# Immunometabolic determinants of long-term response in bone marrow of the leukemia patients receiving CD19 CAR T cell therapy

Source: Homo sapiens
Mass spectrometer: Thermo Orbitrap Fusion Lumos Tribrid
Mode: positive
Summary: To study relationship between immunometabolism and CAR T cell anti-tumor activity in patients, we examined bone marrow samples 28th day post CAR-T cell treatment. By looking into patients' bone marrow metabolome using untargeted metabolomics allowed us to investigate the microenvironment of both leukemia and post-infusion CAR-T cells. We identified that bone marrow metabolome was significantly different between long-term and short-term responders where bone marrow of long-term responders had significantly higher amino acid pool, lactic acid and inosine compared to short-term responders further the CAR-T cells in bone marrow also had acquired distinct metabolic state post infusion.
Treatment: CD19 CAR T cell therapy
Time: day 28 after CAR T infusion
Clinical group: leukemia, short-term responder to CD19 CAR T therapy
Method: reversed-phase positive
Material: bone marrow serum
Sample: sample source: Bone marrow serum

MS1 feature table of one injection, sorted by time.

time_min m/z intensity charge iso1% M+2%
12.94 220.1334 1.8e6 - - -
12.94 226.9517 1.7e6 - - -
12.94 222.1491 1.6e6 - - -
12.94 173.2013 1.4e6 - - -
12.94 802.5367 1.2e6 1 58 -
12.94 308.1860 1.1e6 - - -
12.94 178.1227 9.4e5 - - -
12.94 754.5378 9.4e5 - - -
12.94 158.9640 9.3e5 - - -
12.94 518.3221 9.1e5 - - -
12.94 274.2742 8.4e5 - - -
12.94 828.5515 8.3e5 - - -
12.94 830.5669 8.3e5 - - -
12.95 806.5691 4.7e6 1 38 -
12.95 804.5518 3.8e6 - - -
12.95 781.5569 3.1e6 - - -
12.95 808.5825 3.1e6 1 48 -
12.95 250.1438 3.0e6 - - -
12.95 234.1491 2.7e6 - - -
12.95 180.1020 2.5e6 - - -
12.95 165.1135 2.5e6 - - -
12.95 490.2802 2.2e6 - - -
12.95 761.5889 2.2e6 - - -
12.95 701.5599 2.1e6 1 37 -
12.95 784.5765 2.0e6 - - -
12.95 764.5232 2.0e6 - - -
12.95 703.5749 1.2e6 - - -
12.95 546.3547 1.0e6 - - -
12.95 230.1399 1.0e6 - - -
12.95 238.1440 1.0e6 - - -
12.95 152.1070 9.6e5 - - -
12.95 164.1070 7.4e5 - - -
12.95 278.1750 7.2e5 - - -
12.96 272.1498 1.5e6 - - -
12.97 127.9672 5.2e6 - - -
12.98 336.9088 4.0e6 - - -
12.98 483.8405 3.6e6 - - -
12.98 630.7732 3.6e6 - - -
12.98 178.2881 3.5e6 - - -
12.98 439.8206 3.5e6 - - -
12.98 443.8120 3.4e6 - - -
12.98 482.8426 2.9e6 - - -
12.98 132.0348 1.7e6 - - -
12.99 126.9674 5.4e6 - - -
12.99 481.8448 4.8e6 - - -
12.99 187.9809 4.3e6 - - -
12.99 631.7717 3.8e6 - - -
12.99 632.7693 3.7e6 - - -
12.99 440.8183 3.7e6 - - -
12.99 372.7941 3.5e6 - - -
12.99 101.9644 3.2e6 - - -
12.99 411.8257 3.2e6 - - -
12.99 102.0103 2.9e6 - - -
12.99 181.0146 2.9e6 - - -
12.99 560.7539 2.8e6 - - -
12.99 182.0225 2.3e6 - - -
12.99 146.9546 2.1e6 - - -
12.99 120.9649 1.9e6 - - -
12.99 135.9701 1.9e6 - - -
12.99 119.9752 1.9e6 - - -
12.99 371.7967 1.8e6 - - -
12.99 250.8627 1.8e6 - - -
12.99 557.7707 1.6e6 - - -
12.99 313.8925 1.5e6 - - -
12.99 169.9839 1.2e6 - - -
13.00 112.5179 5.7e6 - - -
13.00 441.8161 5.5e6 - - -
13.00 132.5312 5.0e6 - - -
13.00 125.9623 4.9e6 - - -
13.00 564.7463 4.8e6 - - -
13.00 184.0017 4.8e6 - - -
13.00 442.8141 4.0e6 - - -
13.00 561.7519 3.8e6 - - -
13.00 124.9643 3.3e6 - - -
13.00 589.7468 3.3e6 - - -
13.00 226.0122 3.2e6 - - -
13.00 119.9570 3.2e6 - - -
13.00 740.6724 3.2e6 - - -
13.00 109.5153 3.0e6 - - -
13.00 814.6020 3.0e6 - - -
13.00 337.9074 2.9e6 - - -
13.00 251.8603 2.9e6 - - -
13.00 515.7464 2.9e6 - - -
13.00 146.9883 2.7e6 - - -
13.00 416.8157 2.5e6 - - -
13.00 813.6035 2.5e6 - - -
13.00 112.5161 2.3e6 - - -
13.00 185.9964 2.2e6 - - -
13.00 118.0280 2.1e6 - - -
13.00 102.9543 2.0e6 - - -
13.00 484.8394 1.9e6 - - -
13.00 152.0706 1.7e6 - - -
13.01 664.6754 6.0e6 - - -
13.01 133.9746 4.3e6 - - -
13.01 667.6701 4.1e6 1 47 -
13.01 663.6768 3.6e6 - - -
13.01 563.7484 3.6e6 - - -
13.01 252.8582 3.5e6 - - -
13.01 590.7449 3.4e6 - - -
13.01 518.7403 2.8e6 - - -
13.01 120.0254 2.1e6 - - -
13.01 126.9700 1.8e6 - - -
13.02 562.7497 5.4e6 - - -
13.02 517.7423 4.5e6 - - -
13.02 134.9725 4.5e6 - - -
13.02 591.7432 3.2e6 - - -
13.02 305.9194 2.7e6 - - -
13.02 633.7684 2.5e6 - - -
13.02 106.5201 2.3e6 - - -
13.02 558.7686 1.7e6 - - -
13.02 107.5178 1.3e6 - - -
13.02 103.9297 8.5e5 - - -
13.03 516.7442 4.1e6 - - -
13.03 107.0189 2.6e6 - - -
13.03 306.9172 2.6e6 - - -
13.03 298.8806 2.1e6 - - -
13.03 373.7919 2.1e6 - - -
13.04 178.2895 4.7e6 - - -
13.04 415.8174 3.5e6 - - -
13.04 307.9149 2.1e6 - - -
13.04 342.8698 1.7e6 - - -
13.04 116.9669 1.4e6 - - -
13.04 118.5273 1.1e6 - - -
13.05 145.9601 4.6e6 - - -
13.05 151.0353 3.1e6 - - -
13.05 149.0961 2.7e6 - - -
13.05 123.0403 2.7e6 - - -
13.05 299.9643 2.3e6 - - -
13.05 264.8927 2.1e6 - - -
13.05 385.8266 1.7e6 - - -
13.05 132.0353 1.4e6 - - -
13.05 100.0153 5.1e6 - - -
13.05 786.6010 2.6e6 1 68 -
13.05 807.5722 2.5e6 - - -
13.05 258.9373 1.9e6 - - -
13.05 379.2433 1.4e6 - - -
13.06 100.0157 4.4e6 - - -
13.06 100.0172 1.8e6 - - -
13.06 269.0995 1.4e6 - - -
13.06 138.0914 9.1e5 - - -
13.07 494.7122 2.5e6 2 79 -
13.07 311.6620 1.6e6 - - -
13.07 757.5563 1.5e6 - - -
13.07 266.8881 1.0e6 - - -
13.07 160.9837 8.2e5 - - -
13.08 379.7427 2.3e6 - - -
13.08 110.0088 1.3e6 - - -
13.08 128.0192 8.6e5 - - -
13.09 423.8438 2.0e6 - - -
13.09 402.0609 9.5e5 - - -
13.09 402.5600 9.2e5 - - -
13.09 118.0651 7.3e5 - - -
13.10 423.0728 1.1e6 - - -
13.10 423.5724 1.1e6 - - -
13.10 330.9167 9.1e5 - - -
13.10 102.5355 9.0e5 - - -
13.10 112.9783 8.8e5 - - -
13.11 273.9169 2.9e6 - - -
13.11 328.5942 2.9e6 - - -
13.11 410.7617 2.0e6 2 53 -
13.11 139.0180 1.9e6 - - -
13.11 292.9257 1.9e6 - - -
13.11 315.9414 1.9e6 - - -
13.11 111.0249 1.9e6 - - -
13.11 143.9968 1.5e6 - - -
13.11 422.8457 1.5e6 - - -
13.11 764.5219 1.1e6 - - -
13.11 154.0049 9.1e5 - - -
13.11 164.9902 8.7e5 - - -
13.12 760.5847 4.1e6 - - -
13.12 478.3291 3.4e6 - - -
13.12 702.1866 2.9e6 1 68 -
13.12 348.1092 1.9e6 - - -
13.12 275.9121 9.6e5 - - -
13.12 268.2455 8.8e5 - - -
13.12 255.9443 7.2e5 - - -
13.12 289.8904 7.1e5 - - -
13.13 339.6220 3.2e6 2 35 -
13.13 146.9803 3.2e6 - - -
13.13 701.1881 2.1e6 - - -
13.13 552.2595 1.8e6 - - -
13.13 124.0869 1.8e6 - - -
13.13 317.6600 1.7e6 - - -
13.13 140.9617 1.6e6 - - -
13.13 328.0953 1.6e6 - - -
13.13 393.0743 1.5e6 2 79 -
13.13 339.1227 1.3e6 - - -
13.13 277.1541 1.1e6 - - -
13.13 369.5077 1.0e6 3 48 -
13.13 111.0391 8.9e5 - - -
13.13 758.5665 8.3e5 - - -
13.14 298.6472 3.3e6 - - -
13.14 598.2651 3.1e6 - - -
13.14 314.0301 2.4e6 - - -
13.14 240.0996 1.8e6 - - -
13.14 354.9320 1.1e6 - - -
13.14 572.3711 1.1e6 - - -
13.14 316.0254 9.2e5 - - -
13.15 599.2637 5.8e6 1 44 13
13.15 553.2587 4.0e6 2 49 -
